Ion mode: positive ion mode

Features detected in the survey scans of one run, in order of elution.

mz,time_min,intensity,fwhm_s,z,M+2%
489.268,11.55,1.2e1,9,-,-
129.956,11.55,4.1e0,5,-,-
186.964,11.56,3.3e1,7,-,-
527.259,11.56,1.4e1,5,-,-
229.055,11.56,7.9e0,5,-,-
142.968,11.56,6.1e0,3,-,-
114.016,11.56,5.6e0,9,-,-
111.522,11.57,3.1e1,22,-,-
211.038,11.57,3.0e0,5,-,-
184.991,11.58,2.8e1,9,-,-
153.994,11.58,8.1e0,4,-,-
543.247,11.58,4.1e0,4,-,-
110.023,11.59,3.5e1,6,-,-
259.212,11.59,9.1e0,7,-,-
287.637,11.59,6.1e0,5,-,-
139.023,11.59,2.0e0,3,-,-
113.020,11.59,1.5e1,3,-,-
100.015,11.59,1.1e1,8,-,-
102.015,11.59,4.8e0,4,-,-
637.174,11.59,4.1e0,4,-,-
126.976,11.60,7.6e0,3,-,-
143.992,11.61,7.1e0,6,-,-
178.996,11.61,4.1e0,4,-,-
142.964,11.62,7.3e0,5,-,-
568.231,11.62,5.1e0,5,-,-
109.967,11.62,2.0e0,3,-,-
336.276,11.63,1.3e1,5,-,-
137.970,11.63,1.0e1,8,-,-
161.977,11.63,2.0e0,4,-,-
355.143,11.64,3.0e0,5,-,-
469.241,11.66,3.7e1,3,-,-
127.971,11.66,5.1e0,3,-,-
353.279,11.67,3.0e1,5,-,-
146.985,11.69,3.0e0,3,-,-
302.981,11.69,2.0e0,3,-,-
130.971,11.70,2.6e1,6,-,-
124.969,11.70,4.1e0,5,-,-
101.979,11.70,2.0e0,4,-,-
140.995,11.70,2.0e1,7,-,-
101.071,11.70,7.8e0,6,-,-
